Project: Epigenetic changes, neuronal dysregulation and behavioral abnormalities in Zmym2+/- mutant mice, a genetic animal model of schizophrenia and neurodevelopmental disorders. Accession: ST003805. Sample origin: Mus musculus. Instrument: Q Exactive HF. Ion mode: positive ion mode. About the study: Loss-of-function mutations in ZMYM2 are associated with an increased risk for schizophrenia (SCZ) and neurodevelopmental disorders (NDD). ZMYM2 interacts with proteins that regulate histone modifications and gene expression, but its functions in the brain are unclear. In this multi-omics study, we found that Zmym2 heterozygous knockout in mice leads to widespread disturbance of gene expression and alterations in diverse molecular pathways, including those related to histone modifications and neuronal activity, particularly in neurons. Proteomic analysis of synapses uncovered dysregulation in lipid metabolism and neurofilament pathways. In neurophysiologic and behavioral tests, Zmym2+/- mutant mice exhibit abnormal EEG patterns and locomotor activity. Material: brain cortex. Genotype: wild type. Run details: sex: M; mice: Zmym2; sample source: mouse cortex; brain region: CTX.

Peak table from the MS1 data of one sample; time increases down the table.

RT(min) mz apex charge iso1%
10.89 255.145 5.1e5 - -
10.89 129.139 2.7e5 - -
10.89 147.169 4.3e5 - -
10.89 161.129 3.8e5 - -
10.89 118.066 2.6e5 - -
10.90 125.987 1.4e6 - -
10.90 142.027 3.2e5 - -
10.90 100.076 2.1e6 - -
10.90 118.065 2.9e5 - -
10.91 141.001 2.5e5 - -
10.93 142.027 3.1e5 - -
10.93 74.097 1.0e6 - -
10.94 100.076 2.1e6 - -
10.94 125.987 1.4e6 - -
10.94 148.061 2.9e5 - -
10.94 147.169 5.1e5 - -
10.95 118.087 9.4e5 - -
10.95 129.139 3.1e5 - -
10.95 100.076 2.1e6 - -
10.96 100.076 2.1e6 - -
10.96 124.087 8.5e5 - -
10.98 148.060 2.8e5 - -
10.98 125.987 1.4e6 - -
10.99 100.076 2.1e6 - -
11.00 74.097 1.0e6 - -
11.00 118.065 2.9e5 - -
11.00 142.027 2.7e5 - -
11.02 508.326 4.5e5 3 76
11.02 148.061 2.9e5 - -
11.03 118.087 9.9e5 - -
11.03 125.987 1.4e6 - -
11.03 124.087 8.5e5 - -
11.03 142.027 2.9e5 - -
11.03 198.185 1.8e6 - -
11.03 196.170 1.0e6 - -
11.04 74.097 1.1e6 - -
11.04 129.139 4.1e5 - -
11.04 123.056 3.0e5 - -
11.05 123.056 2.9e5 - -
11.06 198.186 1.8e6 - -
11.06 125.987 1.3e6 - -
11.06 196.170 1.0e6 - -
11.06 100.076 2.2e6 - -
11.06 247.167 1.4e6 - -
11.06 158.027 5.5e5 - -
11.07 258.110 9.5e5 - -
11.07 216.086 5.2e5 - -
11.07 148.061 2.8e5 - -
11.08 147.169 7.0e5 - -
11.09 246.181 1.6e6 - -
11.09 114.067 9.7e5 - -
11.09 148.061 2.8e5 - -
11.09 124.087 8.1e5 - -
11.10 125.987 1.4e6 - -
11.10 142.027 2.8e5 - -
11.10 141.001 2.6e5 - -
11.10 158.027 5.1e5 - -
11.11 246.181 2.6e6 1 12
11.11 216.086 4.9e5 - -
11.11 247.167 1.4e6 - -
11.12 123.595 3.2e5 - -
11.12 100.076 2.2e6 - -
11.12 84.960 3.4e5 - -
11.12 205.155 3.0e5 - -
11.13 74.097 1.0e6 - -
11.13 123.056 3.0e5 - -
11.13 196.170 1.0e6 - -
11.13 118.087 1.0e6 - -
11.13 132.077 6.2e5 - -
11.13 123.595 2.7e5 - -
11.14 198.186 1.8e6 - -
11.15 205.155 4.6e5 - -
11.16 74.097 1.0e6 - -
11.17 246.181 1.4e6 - -
11.17 247.167 1.3e6 - -
11.17 129.139 4.2e5 - -
11.17 123.056 2.8e5 - -
11.17 205.155 4.9e5 1 11
11.18 247.167 1.3e6 - -
11.18 114.067 9.0e5 - -
11.18 104.071 2.8e5 - -
11.20 124.087 8.1e5 - -
11.20 125.987 1.2e6 - -
11.21 74.097 1.1e6 - -
11.21 125.987 1.3e6 - -
11.22 198.186 1.8e6 - -
11.22 118.087 9.5e5 - -
11.23 100.076 2.2e6 - -
11.23 523.336 3.1e5 3 54
11.24 125.987 1.3e6 - -
11.24 124.087 8.3e5 - -
11.24 132.077 6.1e5 - -
11.24 158.027 5.5e5 - -
11.24 216.086 5.3e5 - -
11.24 148.061 2.9e5 - -
11.24 118.065 2.8e5 - -
11.24 142.027 2.7e5 - -
11.25 104.071 2.6e5 - -
11.25 523.002 4.2e5 1 18
11.26 216.086 5.1e5 - -
11.27 158.027 5.6e5 - -
11.27 118.065 2.9e5 - -
11.28 141.001 2.8e5 - -
11.28 247.167 1.3e6 - -
11.28 196.170 1.1e6 - -
11.28 114.067 9.9e5 - -
11.28 124.087 8.5e5 - -
11.28 132.077 6.3e5 - -
11.28 123.056 3.1e5 - -
11.29 100.076 2.1e6 - -
11.29 198.186 1.8e6 - -
11.29 118.087 1.0e6 - -
11.29 104.071 2.6e5 - -
11.30 196.170 9.8e5 - -
11.31 242.642 8.6e5 2 29
11.34 74.097 1.0e6 - -
11.35 142.027 2.6e5 - -
11.36 100.076 2.2e6 - -
11.36 118.065 3.0e5 - -
11.36 74.097 1.1e6 - -
11.36 114.067 9.6e5 - -
11.36 104.071 2.8e5 - -
11.38 141.001 2.7e5 - -
11.39 148.061 2.6e5 - -
11.40 100.076 2.2e6 - -
11.40 198.186 1.8e6 1 13
11.40 196.170 1.0e6 - -
11.40 132.077 5.4e5 - -
11.41 100.076 2.2e6 - -
11.41 247.167 1.2e6 - -
11.41 118.087 9.6e5 - -
11.41 124.087 7.7e5 - -
11.42 74.097 1.1e6 - -
11.43 141.001 2.6e5 - -
11.43 125.987 1.3e6 - -
11.44 123.056 3.1e5 - -
11.44 100.076 2.1e6 - -
11.44 198.186 1.8e6 - -
11.44 158.027 5.3e5 - -
11.45 129.103 7.5e5 - -
11.46 104.071 2.7e5 - -
11.47 125.987 1.3e6 - -
11.48 100.076 2.2e6 - -
11.48 129.103 8.4e5 1 7
11.48 104.071 2.6e5 - -
11.48 216.086 5.5e5 - -
11.49 84.960 3.2e5 - -
11.49 198.186 1.9e6 - -
11.49 196.170 1.1e6 - -
11.49 124.087 7.5e5 - -
11.50 537.677 3.7e5 3 72
11.50 104.071 2.6e5 - -
11.50 100.076 2.2e6 - -
11.50 125.987 1.3e6 - -
11.51 84.960 3.2e5 - -
11.51 141.001 2.6e5 - -
11.51 124.087 7.5e5 - -
11.52 118.066 2.6e5 - -
11.52 123.056 3.0e5 - -
11.54 190.164 7.2e5 - -
11.55 129.103 3.9e5 - -
11.55 132.077 5.0e5 - -
11.55 104.071 2.6e5 - -
11.56 247.167 1.2e6 - -
11.56 100.076 2.2e6 - -
11.56 123.056 3.0e5 - -
11.56 118.065 3.0e5 - -
11.57 196.170 1.1e6 - -
11.57 132.077 5.5e5 - -
11.57 199.189 2.6e5 - -
11.57 100.076 2.1e6 - -
11.58 158.027 5.7e5 - -
11.59 216.086 5.7e5 - -
11.59 141.001 3.1e5 - -
11.59 125.987 1.2e6 - -
11.59 84.960 3.2e5 - -
11.59 118.066 2.8e5 - -
11.60 132.077 4.6e5 - -
11.61 190.164 6.9e5 - -
11.61 141.001 2.6e5 - -
11.62 100.076 2.1e6 - -
11.62 84.960 3.2e5 - -
11.62 104.071 2.6e5 - -
11.63 132.077 4.2e5 - -
11.63 198.186 1.8e6 - -
11.63 196.170 1.0e6 - -
11.64 247.167 1.1e6 - -
11.64 158.027 6.3e5 - -
11.64 84.960 3.2e5 - -
11.65 74.097 1.1e6 - -
11.65 141.001 2.8e5 - -
11.65 100.076 2.1e6 - -
11.65 125.987 1.3e6 - -
11.65 124.087 7.6e5 - -
11.67 125.987 1.2e6 - -
11.67 114.067 9.4e5 - -
11.68 132.077 4.7e5 - -
11.68 141.001 2.6e5 - -
11.69 118.065 2.9e5 - -
11.69 129.139 5.8e5 - -
